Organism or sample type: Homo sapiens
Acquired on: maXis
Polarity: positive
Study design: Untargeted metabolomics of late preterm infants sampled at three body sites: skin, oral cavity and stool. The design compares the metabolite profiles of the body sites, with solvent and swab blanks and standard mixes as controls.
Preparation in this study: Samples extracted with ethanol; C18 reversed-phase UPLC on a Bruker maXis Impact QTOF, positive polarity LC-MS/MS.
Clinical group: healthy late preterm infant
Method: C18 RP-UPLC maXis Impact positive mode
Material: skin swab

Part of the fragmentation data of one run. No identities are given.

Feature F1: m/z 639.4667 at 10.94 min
117.091	361
157.106	185
175.134	175
186.123	217
313.198	319
331.210	215
342.222	275
351.226	191
371.246	242
380.247	581
380.750	219
389.253	763
409.268	859
409.771	477
438.287	999
438.789	431
447.296	621
467.312	826
467.812	414
487.331	185
496.332	761
496.835	305
505.339	484
525.356	314
525.859	235
554.372	238
563.381	289
621.425	265

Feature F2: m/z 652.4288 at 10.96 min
174.073	49
337.106	735
338.108	112
505.329	40
563.384	61
648.443	138
648.780	999
649.114	997
649.445	493
649.778	98
650.115	61

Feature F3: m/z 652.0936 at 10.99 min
337.106	310
338.110	48
648.111	63
648.445	748
648.779	999
649.115	661
649.448	131
649.783	60

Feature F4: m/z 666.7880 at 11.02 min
117.088	65
313.207	65
329.191	74
365.135	65
467.306	92
525.357	64
554.880	87
561.367	94
563.375	70
621.422	143
663.466	184
664.469	103
666.786	999

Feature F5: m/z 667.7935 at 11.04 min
117.092	26
186.123	28
232.120	18
313.205	22
351.231	21
365.147	30
380.247	22
380.748	17
389.253	21
409.267	22
438.290	37
438.794	20
447.295	27
467.316	39
496.328	22
503.315	22
505.332	34
525.356	22
563.377	26
621.418	22
622.435	22
667.792	999

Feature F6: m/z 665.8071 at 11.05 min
117.093	446
174.073	382
183.077	418
203.092	812
232.115	346
290.159	402
291.213	318
313.201	334
365.143	362
371.238	310
380.252	326
389.246	438
408.262	314
409.262	529
409.770	362
429.287	434
438.290	804
438.790	394
447.295	999
467.314	597
467.810	549
496.335	772
503.329	330
505.333	597
516.357	342
563.383	653
621.433	505
663.472	899

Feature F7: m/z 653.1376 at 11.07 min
99.080	64
108.088	119
115.076	100
117.092	115
137.106	74
157.121	90
175.132	78
195.150	58
233.175	57
337.047	45
337.106	999
338.110	182
387.238	46
389.246	46
447.297	93
505.336	45
563.391	57
621.421	81

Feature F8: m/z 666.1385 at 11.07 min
117.092	339
157.125	272
174.075	286
175.073	278
186.124	345
232.110	374
365.146	645
371.239	280
380.249	824
389.253	999
408.262	280
409.263	453
429.292	348
438.289	879
447.302	625
467.307	485
467.815	546
496.334	777
496.830	301
505.334	675
525.359	461
525.851	356
526.362	289
554.382	371
563.383	839
564.385	403
621.431	704
663.471	543

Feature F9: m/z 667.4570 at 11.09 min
155.079	15
157.103	12
175.133	15
203.091	15
313.196	17
331.208	14
351.230	18
371.242	18
380.248	26
380.751	12
389.252	34
409.268	26
409.772	12
438.289	42
438.791	24
447.297	32
448.297	11
467.315	30
467.813	11
496.331	17
496.826	11
505.334	32
525.355	14
554.379	11
563.381	32
621.421	24
622.425	11
667.457	999

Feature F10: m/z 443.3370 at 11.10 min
315.102	35
441.324	61
443.339	999

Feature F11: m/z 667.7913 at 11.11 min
117.091	16
157.103	16
175.132	9
186.125	9
233.171	7
313.200	14
331.211	10
351.229	14
365.139	7
380.249	31
389.251	21
400.263	8
409.270	20
409.768	19
438.289	26
438.791	10
447.292	25
467.314	32
467.810	14
496.332	19
496.829	7
505.339	21
525.344	14
554.874	9
563.374	18
564.380	7
621.420	25
667.792	999

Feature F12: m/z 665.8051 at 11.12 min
117.092	480
175.134	510
186.123	351
203.091	347
232.113	383
233.179	252
313.201	471
351.222	365
371.242	600
380.248	670
389.251	591
409.269	777
409.773	276
438.292	999
438.790	278
447.294	811
448.306	315
467.304	825
496.333	476
505.339	687
525.355	534
525.855	301
554.380	596
563.378	761
564.381	286
621.422	730
622.436	437
663.471	406

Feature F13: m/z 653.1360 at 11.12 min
59.052	47
87.044	72
99.082	132
108.087	169
115.077	43
117.091	202
137.105	97
157.124	86
166.129	74
175.133	191
195.148	56
233.178	127
331.207	40
337.107	999
338.110	191
339.111	47
389.251	123
429.285	50
447.296	143
448.297	50
487.339	68
505.335	148
506.339	64
563.381	70
621.417	84

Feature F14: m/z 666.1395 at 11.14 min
117.093	421
175.134	307
203.093	325
232.113	412
233.175	308
261.134	285
313.198	311
331.213	309
351.226	470
380.246	597
380.746	295
389.254	959
409.269	786
409.767	601
429.286	280
438.290	919
438.791	474
447.293	999
467.313	672
467.813	445
496.330	558
496.830	372
505.337	935
525.357	361
554.377	342
563.382	603
621.423	569
622.421	327

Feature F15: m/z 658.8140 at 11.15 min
117.091	370
157.103	284
175.133	251
186.125	261
313.198	191
351.227	434
371.242	170
380.250	569
380.750	269
389.254	618
409.271	779
409.771	304
429.284	168
438.290	999
438.794	446
447.295	650
458.302	174
467.311	586
467.816	485
487.328	212
496.329	563
496.836	272
505.340	558
525.354	466
525.857	183
554.369	335
563.379	337
621.424	287

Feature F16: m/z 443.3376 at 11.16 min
389.174	99
441.320	93
443.336	999

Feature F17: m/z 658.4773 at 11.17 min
117.092	376
175.133	267
186.125	280
233.179	200
313.199	244
331.210	277
342.222	263
351.228	458
371.243	415
380.247	483
389.253	678
409.267	772
409.770	350
429.284	184
438.290	999
438.795	491
447.294	819
467.311	832
467.809	331
496.333	469
496.832	380
505.336	633
525.348	312
525.851	200
554.374	301
554.876	220
563.381	294
621.421	336

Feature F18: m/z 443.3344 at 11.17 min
179.069	56
389.174	99
399.245	55
441.325	104
443.339	999

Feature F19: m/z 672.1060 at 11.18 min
232.116	45
268.875	55
286.887	86
423.185	47
447.290	66
621.420	62
655.353	41
667.794	61
668.130	216
668.462	999
668.794	753
669.129	188
669.452	56

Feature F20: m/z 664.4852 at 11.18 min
87.044	256
117.092	472
175.132	232
233.178	220
313.203	258
331.210	229
342.218	214
351.225	339
371.243	284
380.246	557
380.750	280
389.253	999
409.268	872
409.762	438
438.290	821
438.793	271
447.296	777
448.296	291
467.309	705
467.812	370
496.330	453
496.835	521
505.336	622
525.351	407
525.852	336
554.376	307
563.379	563
621.423	830

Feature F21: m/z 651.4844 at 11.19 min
87.046	115
99.082	114
108.086	321
115.076	99
117.091	141
137.108	103
157.100	46
157.125	107
166.129	54
175.133	109
186.124	93
233.177	85
291.218	43
313.202	50
331.208	41
337.106	999
338.107	191
339.108	46
371.244	58
389.251	109
447.296	137
505.340	188
563.377	92
621.417	141
648.114	135
648.443	155
648.781	65

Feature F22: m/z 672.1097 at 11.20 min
175.128	55
286.884	49
481.231	50
563.376	57
621.419	73
667.800	56
668.128	203
668.459	999
668.791	519
669.131	312
669.466	89
672.118	53

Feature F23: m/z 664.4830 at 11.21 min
117.092	597
175.134	266
186.124	246
233.176	284
313.198	293
351.223	366
371.244	262
380.251	516
380.746	300
389.251	702
409.267	936
409.770	528
438.289	690
438.793	322
447.294	999
467.310	754
467.819	295
468.311	224
496.334	680
496.838	328
505.337	809
506.338	219
525.348	619
525.850	207
554.374	491
563.379	662
621.422	636
622.426	271

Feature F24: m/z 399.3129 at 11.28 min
264.101	56
352.678	146
353.681	47
354.182	46
397.296	56
399.311	999

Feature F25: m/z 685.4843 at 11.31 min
117.091	436
174.073	620
175.128	402
337.108	459
351.222	469
367.145	544
380.253	417
389.253	971
408.260	483
409.264	516
409.768	393
438.296	999
445.272	426
447.292	758
467.309	369
496.326	781
505.340	748
554.896	412
561.365	445
563.373	426
621.419	663
667.457	426
679.473	672

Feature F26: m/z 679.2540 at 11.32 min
115.078	73
117.090	47
175.134	46
337.105	518
338.102	93
351.227	42
365.137	999
366.143	241
380.249	80
380.750	44
389.255	61
409.267	69
438.291	102
438.792	62
445.285	45
467.311	121
467.816	47
496.330	48
505.339	66
525.857	44
563.378	67
676.788	184
677.127	282
677.410	99
677.456	185

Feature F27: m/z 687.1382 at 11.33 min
117.091	22
157.103	14
175.136	16
186.126	14
203.098	14
337.102	26
351.224	16
371.240	31
380.247	16
389.252	36
408.258	19
409.267	15
438.291	39
438.795	17
447.300	40
467.314	27
467.818	19
496.330	26
496.839	15
503.320	14
505.341	41
506.342	13
525.358	22
563.381	33
621.426	47
679.458	40
681.470	13
687.140	999

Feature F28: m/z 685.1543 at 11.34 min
117.092	606
157.121	333
175.133	479
215.147	377
233.174	361
313.199	365
331.212	352
337.099	330
351.221	396
380.246	606
389.254	714
409.265	444
410.268	526
438.291	406
438.789	425
447.298	999
466.302	327
467.310	422
467.813	434
496.331	733
505.333	967
506.347	368
525.355	545
525.859	520
563.378	374
621.422	425
622.419	511
679.459	809

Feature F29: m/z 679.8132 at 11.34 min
115.076	62
117.090	106
175.131	70
337.107	494
338.107	151
365.138	999
366.139	252
389.255	95
409.270	137
409.773	81
437.285	55
438.289	159
445.276	55
447.292	102
466.304	66
467.310	99
495.330	49
496.331	77
496.832	56
497.341	49
505.345	57
525.359	74
563.382	48
621.428	67
676.787	175
677.128	234
677.455	264
677.793	97

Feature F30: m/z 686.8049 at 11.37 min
117.093	16
186.127	20
203.094	16
233.171	14
313.200	19
337.107	16
380.251	20
380.751	17
389.253	37
400.264	19
409.267	44
409.769	14
438.286	36
438.794	19
447.296	31
467.311	33
467.812	22
496.334	25
496.831	19
505.335	26
525.351	25
525.855	16
554.372	22
563.384	23
621.424	33
679.456	41
680.471	16
686.804	999

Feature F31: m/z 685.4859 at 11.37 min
117.092	482
175.134	294
186.124	460
232.117	288
233.175	313
331.207	280
337.105	700
342.224	358
351.229	452
380.252	526
389.251	932
390.258	276
409.270	734
438.288	808
438.794	435
447.299	814
467.315	858
467.812	383
496.337	545
496.832	311
505.335	732
525.351	337
554.373	690
563.372	643
564.380	271
621.419	465
679.464	999
680.465	425

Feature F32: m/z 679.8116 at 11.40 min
117.092	106
175.134	105
186.125	103
337.107	460
338.109	98
365.137	999
366.143	192
380.247	161
389.255	169
409.269	252
409.771	112
438.293	241
438.790	105
447.295	217
467.310	266
467.813	117
496.335	148
496.834	89
505.331	105
525.353	127
525.853	86
554.869	83
563.379	137
621.423	123
676.781	130
677.131	95
677.413	98
677.455	96

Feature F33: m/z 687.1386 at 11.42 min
99.080	10
157.106	12
175.133	14
186.125	15
233.177	10
313.198	12
331.217	14
351.225	16
380.247	21
389.253	23
409.266	31
409.770	16
437.279	11
438.288	29
438.790	23
447.295	34
448.298	10
467.309	29
467.816	12
496.332	29
496.835	10
505.337	32
525.351	20
554.373	12
563.376	24
621.425	26
679.468	31
687.138	999

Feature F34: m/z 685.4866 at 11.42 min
117.092	421
175.133	365
186.124	319
233.173	279
313.200	461
351.226	456
371.244	326
380.249	568
380.752	463
389.251	928
409.267	950
409.766	335
438.289	999
438.790	515
447.292	982
467.311	788
467.805	473
496.327	929
496.835	285
505.339	552
525.356	391
525.858	320
554.378	272
563.378	553
583.398	294
621.423	821
679.461	791
680.467	304

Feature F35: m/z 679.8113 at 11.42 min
117.092	204
186.125	114
313.205	83
337.107	523
338.109	82
342.220	107
365.137	999
366.143	219
380.246	149
380.749	165
389.251	214
409.269	334
409.768	96
410.276	81
438.288	260
438.794	146
447.295	197
467.311	252
467.810	152
496.332	243
496.835	150
505.338	172
525.351	159
554.368	99
563.379	119
583.398	103
621.421	131
677.123	107

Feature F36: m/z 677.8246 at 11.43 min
117.091	164
157.104	109
175.136	89
186.126	79
337.106	475
365.136	999
366.139	176
371.240	147
380.245	226
380.750	81
389.252	173
409.269	296
409.771	102
438.292	269
438.792	80
447.296	292
467.310	220
467.814	182
487.326	95
496.334	226
496.834	107
505.337	145
525.354	125
554.376	153
563.379	89
583.401	89
583.903	76
621.423	121

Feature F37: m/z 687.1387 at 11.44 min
117.091	14
157.104	12
175.133	14
186.124	15
313.201	11
371.243	11
380.247	26
380.748	12
389.250	31
409.270	33
409.771	15
438.289	29
438.794	19
447.296	34
467.312	29
467.812	16
496.330	27
496.832	12
505.337	26
525.352	11
525.856	16
554.373	11
554.876	10
563.382	17
621.421	33
679.465	31
680.468	11
687.140	999

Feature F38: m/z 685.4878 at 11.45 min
117.090	300
157.109	188
175.134	541
186.125	392
233.175	222
313.203	272
331.212	203
351.227	415
380.247	543
389.253	808
409.269	999
409.772	498
438.289	765
438.792	265
447.294	875
467.314	871
467.810	379
496.331	624
496.836	390
505.339	678
525.354	390
525.857	247
526.356	217
554.371	336
563.378	392
621.418	599
679.466	681
680.468	301

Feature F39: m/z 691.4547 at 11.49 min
174.072	42
249.064	50
307.108	50
680.471	44
687.132	44
687.471	204
687.809	999
688.143	755
688.476	338
688.811	60

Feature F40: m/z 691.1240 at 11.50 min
687.139	151
687.473	999
687.807	744
688.141	400
688.473	116

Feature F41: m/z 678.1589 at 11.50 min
117.092	114
175.133	113
186.125	135
313.202	97
337.106	490
338.110	112
351.225	113
365.137	999
366.142	236
380.243	256
380.750	117
389.250	144
409.267	350
409.768	199
438.289	342
438.790	172
447.294	206
467.311	381
467.814	100
496.329	202
496.829	179
505.337	210
525.353	187
554.377	93
554.875	97
563.380	93
583.891	102
621.426	138

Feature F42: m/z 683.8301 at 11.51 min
117.091	436
186.125	211
313.200	281
351.228	369
365.136	308
366.143	356
380.247	690
389.250	551
409.268	695
409.770	364
410.271	222
438.291	999
438.790	457
447.296	783
467.310	616
467.813	571
496.332	503
496.835	380
505.335	592
525.354	394
525.851	271
554.377	265
554.878	232
563.380	438
583.395	257
621.422	522
679.465	782
680.472	275

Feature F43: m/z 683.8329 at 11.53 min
117.092	391
175.135	443
351.224	313
365.137	400
366.140	551
371.243	423
380.247	428
389.249	699
409.269	970
409.771	806
438.288	999
438.792	521
447.296	933
467.311	765
467.810	710
468.314	315
496.327	676
496.833	488
497.341	299
505.338	804
525.353	495
525.855	346
554.376	478
554.873	312
563.375	325
621.421	767
679.466	668
680.466	318

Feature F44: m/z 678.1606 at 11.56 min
117.091	63
157.103	82
175.134	111
331.209	73
337.107	428
338.102	66
342.223	72
351.226	130
365.138	999
366.140	257
380.247	228
380.751	80
389.253	167
409.268	274
409.772	143
429.286	65
438.289	283
438.790	95
447.296	131
467.311	239
467.810	104
496.332	171
496.833	73
505.342	77
525.353	94
554.373	80
563.380	75
621.423	88

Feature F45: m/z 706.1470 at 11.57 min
365.137	999
366.141	146
409.261	41
438.287	45
505.337	54
679.461	44
706.151	869

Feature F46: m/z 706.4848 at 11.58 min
365.138	999
366.142	162
380.242	43
409.772	59
496.337	45
554.398	53
706.485	807

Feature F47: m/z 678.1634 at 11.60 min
117.091	116
157.121	45
175.135	62
313.199	53
337.105	431
338.108	93
365.137	999
366.144	140
380.249	131
389.247	71
409.270	103
409.768	98
437.281	58
438.291	162
438.788	122
439.295	46
447.297	90
467.310	114
467.813	83
496.330	60
496.833	49
505.337	81
516.841	46
525.355	116
554.375	52
563.380	64
621.423	51

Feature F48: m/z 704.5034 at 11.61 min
115.077	50
115.965	59
117.089	66
175.136	63
365.137	999
366.142	117
371.248	52
380.241	69
381.252	54
389.247	66
409.266	55
409.770	95
437.285	49
438.286	67
447.293	69
467.313	95
496.330	59
496.837	50
505.330	52
525.350	59
563.384	61
679.461	92

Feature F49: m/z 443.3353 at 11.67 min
179.067	78
315.095	58
333.115	44
389.171	106
399.236	56
441.317	131
443.336	999

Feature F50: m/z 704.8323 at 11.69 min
99.080	79
117.090	69
175.133	104
186.125	111
233.176	74
331.211	81
365.138	999
366.142	174
380.248	67
389.254	119
409.272	192
409.770	130
438.290	137
438.793	94
447.299	156
467.312	200
467.815	82
496.330	169
496.831	72
505.333	122
525.350	77
554.382	138
554.875	105
563.380	109
583.399	99
621.422	92
679.466	164
680.466	66

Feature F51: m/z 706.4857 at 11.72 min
99.081	10
157.107	11
175.132	15
351.226	18
365.136	113
366.142	23
371.243	14
380.251	19
380.748	14
389.255	29
409.266	34
409.774	20
438.288	33
438.789	18
447.293	35
448.295	11
467.313	36
467.811	16
496.333	32
497.331	11
505.335	35
525.349	20
554.373	23
563.377	21
621.421	26
622.428	14
679.464	28
706.485	999
